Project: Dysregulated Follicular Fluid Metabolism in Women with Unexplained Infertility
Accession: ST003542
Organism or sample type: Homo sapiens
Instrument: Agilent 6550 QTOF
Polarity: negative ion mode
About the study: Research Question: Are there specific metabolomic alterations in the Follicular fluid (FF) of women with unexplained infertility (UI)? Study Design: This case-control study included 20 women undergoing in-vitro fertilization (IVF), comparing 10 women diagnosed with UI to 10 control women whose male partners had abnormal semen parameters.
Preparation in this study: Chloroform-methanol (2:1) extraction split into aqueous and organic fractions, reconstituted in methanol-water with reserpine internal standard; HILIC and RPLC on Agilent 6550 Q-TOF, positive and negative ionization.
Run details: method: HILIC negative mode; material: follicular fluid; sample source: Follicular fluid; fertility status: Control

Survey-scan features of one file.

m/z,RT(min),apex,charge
567.010,5.41,1.2e3,-
599.018,5.41,1.1e3,-
672.026,5.41,1.1e3,-
668.023,5.41,1.0e3,-
311.001,5.41,9.5e2,-
630.021,5.41,9.2e2,-
652.027,5.41,7.8e2,-
198.804,5.45,1.4e3,-
784.029,5.45,1.3e3,-
724.029,5.45,1.2e3,-
533.012,5.45,1.1e3,-
866.040,5.45,1.1e3,-
585.011,5.45,1.1e3,-
859.521,5.45,1.0e3,-
279.067,5.45,9.1e2,-
699.489,5.46,1.7e3,1
835.524,5.46,1.5e3,1
834.517,5.46,1.3e3,-
154.994,5.46,1.3e3,-
671.013,5.46,1.3e3,-
665.028,5.46,1.2e3,-
591.011,5.46,1.1e3,-
439.103,5.46,1.1e3,-
648.017,5.46,9.2e2,-
636.030,5.46,8.9e2,-
463.005,5.46,8.8e2,-
411.001,5.50,1.4e3,-
153.016,5.50,1.1e3,-
629.012,5.50,9.9e2,-
187.094,5.54,1.7e3,-
177.038,5.56,1.7e3,-
193.050,5.56,1.4e3,-
125.896,5.56,1.4e3,-
609.546,5.56,1.0e3,-
429.260,5.56,1.0e3,-
942.026,5.56,8.1e2,-
959.023,5.56,7.6e2,-
818.018,5.58,6.6e2,-
364.871,5.61,8.9e2,-
126.902,5.61,8.3e2,-
999.028,5.61,6.9e2,-
170.941,5.65,1.4e3,-
512.872,5.65,1.0e3,-
580.858,5.65,8.4e2,-
298.883,5.65,8.0e2,-
648.847,5.65,7.5e2,-
724.864,5.70,1.7e3,-
376.898,5.70,1.6e3,-
714.834,5.70,1.2e3,-
296.885,5.70,1.0e3,-
782.821,5.70,6.9e2,-
814.015,5.70,5.7e2,-
172.938,5.70,5.2e2,-
240.924,5.72,1.7e3,-
249.961,5.72,1.5e3,-
646.848,5.72,1.4e3,-
491.040,5.72,1.2e3,-
444.885,5.72,1.1e3,-
792.851,5.72,1.1e3,-
250.961,5.72,5.5e2,-
190.991,5.72,4.9e2,-
583.248,5.75,1.3e3,-
997.018,5.75,6.0e2,-
609.002,5.75,5.2e2,-
362.987,5.77,1.5e3,-
430.975,5.77,1.0e3,-
568.832,5.77,5.8e2,-
228.899,5.77,5.3e2,-
295.000,5.80,1.5e3,-
863.017,5.84,7.0e2,-
915.019,5.84,7.0e2,-
753.016,5.84,5.9e2,-
930.017,5.84,5.9e2,-
710.019,5.84,5.4e2,-
627.019,5.84,4.5e2,-
419.148,5.88,1.3e3,-
215.026,5.88,9.2e2,-
218.984,5.88,7.2e2,-
116.926,5.88,5.5e2,-
794.997,5.88,4.8e2,-
147.043,5.90,1.0e3,-
851.023,5.90,7.5e2,-
981.025,5.90,7.1e2,-
974.032,5.90,5.3e2,-
591.006,5.90,4.7e2,-
273.018,5.93,1.3e3,-
119.014,5.93,1.3e3,-
174.055,5.93,9.6e2,-
457.293,5.93,8.6e2,-
263.101,5.93,7.8e2,-
334.138,5.93,7.2e2,-
828.030,5.93,6.9e2,-
297.021,5.93,6.8e2,-
886.029,5.93,6.7e2,-
372.036,5.95,1.4e3,-
253.016,5.95,1.3e3,-
362.132,5.95,1.1e3,-
137.030,5.95,1.0e3,-
339.195,5.95,8.6e2,-
429.260,5.95,8.2e2,-
